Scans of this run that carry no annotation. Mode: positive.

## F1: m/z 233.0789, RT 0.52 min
105.091[5]
119.058[6]
144.066[5]
150.069[5]
151.039[5]
168.036[4]
172.115[4]
179.007[5]
189.037[4]
197.020[6]
197.195[4]
210.048[5]
215.088[6]
233.081[100]

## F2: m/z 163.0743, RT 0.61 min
99.044[8]
105.037[48]
113.034[9]
117.054[8]
118.034[12]
121.974[10]
130.069[13]
141.048[9]
149.031[12]
149.050[12]
163.076[100]

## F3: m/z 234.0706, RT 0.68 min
100.992[45]
105.034[100]
113.064[42]
121.064[38]
124.107[39]
139.011[39]
150.093[42]
162.972[38]
200.045[43]
201.057[39]
207.036[97]
215.092[68]
220.067[42]
232.053[54]

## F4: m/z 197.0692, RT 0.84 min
107.048[10]
131.948[8]
140.049[20]
141.109[6]
151.062[7]
158.057[5]
161.016[7]
173.015[9]
174.971[6]
179.058[7]
182.041[6]
188.919[5]
197.068[100]

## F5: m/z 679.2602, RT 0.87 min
337.065[4]
337.105[52]
338.108[5]
339.106[4]
365.136[100]
366.139[20]
367.139[3]

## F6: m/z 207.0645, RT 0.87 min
105.033[9]
130.974[8]
132.080[8]
139.080[13]
150.982[7]
162.002[8]
171.023[9]
189.069[6]
190.085[11]
191.126[7]
197.016[8]
204.051[17]
204.099[10]
207.065[100]

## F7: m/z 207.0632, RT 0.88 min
106.037[8]
116.058[5]
153.025[6]
160.057[7]
164.048[5]
179.002[8]
185.822[7]
189.071[12]
192.080[7]
197.013[9]
203.074[5]
203.989[5]
204.944[5]
207.064[100]

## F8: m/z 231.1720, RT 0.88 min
83.047[43]
86.095[32]
105.034[85]
127.122[35]
165.031[40]
179.001[59]
185.134[29]
196.987[25]
197.016[69]
205.022[51]
206.992[43]
213.162[37]
215.023[100]
231.174[29]

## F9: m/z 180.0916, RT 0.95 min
84.960[10]
85.064[7]
125.095[7]
126.896[7]
133.012[6]
143.116[11]
147.025[6]
149.116[8]
153.048[9]
157.048[6]
170.048[6]
171.086[100]
172.090[6]
180.092[83]

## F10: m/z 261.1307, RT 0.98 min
86.099[5]
126.990[5]
143.107[17]
171.085[16]
175.040[4]
180.090[28]
181.095[4]
183.102[8]
188.987[4]
194.001[5]
205.038[4]
219.051[4]
243.026[5]
261.128[100]

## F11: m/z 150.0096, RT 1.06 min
83.084[10]
93.068[7]
97.067[10]
105.033[100]
106.038[12]
123.017[7]
127.008[12]
132.006[6]
135.036[10]
148.015[9]
150.013[11]

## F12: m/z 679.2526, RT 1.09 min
190.968[3]
332.996[3]
337.104[60]
337.198[3]
338.107[15]
365.137[100]
366.138[19]
367.142[5]
439.961[3]
480.085[3]

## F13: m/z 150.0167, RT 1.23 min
95.048[5]
105.033[100]
106.018[8]
106.034[9]
132.000[12]
134.905[12]
150.013[12]

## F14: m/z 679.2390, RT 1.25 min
337.105[63]
338.064[3]
338.110[10]
339.119[4]
365.134[100]
366.138[19]
368.067[3]
467.029[3]

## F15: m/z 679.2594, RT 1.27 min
124.064[4]
233.009[3]
246.080[3]
261.910[6]
337.106[62]
338.106[22]
347.840[4]
353.395[4]
365.137[100]
366.037[5]
366.139[19]
367.146[7]
469.042[4]
503.377[4]

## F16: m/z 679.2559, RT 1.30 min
229.047[3]
255.269[4]
326.244[5]
337.040[4]
337.103[56]
338.112[9]
345.925[4]
365.135[100]
366.142[20]
367.152[4]
475.148[4]
502.013[3]
617.777[4]
635.905[5]

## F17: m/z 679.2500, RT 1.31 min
113.023[3]
333.662[4]
337.001[3]
337.105[59]
338.112[8]
365.081[4]
365.137[100]
366.141[23]
367.149[4]
403.118[3]
451.047[4]
497.100[3]
585.579[4]

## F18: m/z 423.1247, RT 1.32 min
123.042[14]
139.040[62]
140.049[9]
147.047[22]
180.987[10]
236.091[13]
255.070[11]
275.116[10]
291.089[100]
292.087[17]
327.112[10]
330.068[9]
331.195[9]
348.027[10]

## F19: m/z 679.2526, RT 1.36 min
337.104[51]
338.110[13]
365.097[7]
365.135[100]
366.141[16]
367.137[6]
433.875[4]
603.546[3]

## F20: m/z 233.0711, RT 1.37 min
102.056[37]
105.033[100]
131.007[53]
139.037[30]
146.062[45]
188.969[30]
191.063[49]
197.010[33]
199.015[26]
206.039[36]
209.064[33]
215.022[27]
215.114[29]
219.017[30]

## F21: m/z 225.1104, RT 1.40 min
105.031[32]
109.071[10]
160.064[7]
162.014[7]
165.133[9]
166.092[7]
184.968[11]
185.041[8]
189.136[8]
196.148[7]
207.143[8]
217.080[7]
223.146[7]
225.110[100]

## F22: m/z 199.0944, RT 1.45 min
95.048[7]
106.985[7]
114.980[6]
116.984[8]
147.072[8]
155.100[6]
166.061[6]
174.970[9]
176.972[11]
181.081[18]
181.121[8]
187.083[10]
197.075[9]
199.093[100]

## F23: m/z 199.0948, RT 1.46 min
77.042[7]
88.945[8]
105.025[5]
128.109[7]
134.946[7]
140.925[6]
151.007[6]
153.132[6]
158.970[13]
176.013[9]
176.970[6]
178.152[11]
181.093[7]
199.095[100]

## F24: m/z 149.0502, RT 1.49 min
89.058[17]
94.961[10]
96.034[19]
105.035[100]
106.026[12]
131.947[10]
140.142[24]
143.038[10]

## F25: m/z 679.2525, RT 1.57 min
315.998[3]
337.106[63]
338.109[16]
339.108[4]
363.251[3]
365.091[5]
365.137[100]
366.137[32]
367.145[6]
436.071[5]
472.571[3]
479.120[4]
532.073[4]

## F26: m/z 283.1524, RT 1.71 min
81.076[10]
105.036[16]
116.038[12]
127.034[9]
151.068[11]
166.100[10]
169.048[10]
179.001[10]
211.090[9]
224.042[14]
239.071[11]
253.151[10]
281.068[11]
283.154[100]

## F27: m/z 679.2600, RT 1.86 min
111.049[4]
210.014[4]
317.083[3]
336.921[4]
337.104[53]
338.107[14]
363.085[3]
365.041[6]
365.137[100]
366.139[23]
367.141[8]
451.201[3]
458.985[4]
537.540[4]

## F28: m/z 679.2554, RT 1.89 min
337.105[65]
338.109[18]
365.136[100]
366.142[21]
367.141[3]
398.082[4]
545.200[3]

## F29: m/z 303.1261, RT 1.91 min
99.118[10]
125.092[6]
130.090[7]
137.037[12]
137.059[100]
138.055[8]
195.054[7]
205.095[7]
224.093[7]
231.907[7]
241.086[15]
257.070[8]
283.061[7]
293.065[8]

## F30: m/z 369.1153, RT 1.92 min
220.080[6]
249.026[7]
268.075[6]
288.081[6]
301.059[5]
305.172[6]
329.105[6]
331.144[6]
334.057[5]
352.083[6]
366.870[6]
367.144[19]
367.299[5]
369.120[100]

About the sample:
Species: Homo sapiens
Mass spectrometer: maXis
Material: feces
Study: Danone fermentation study
MassIVE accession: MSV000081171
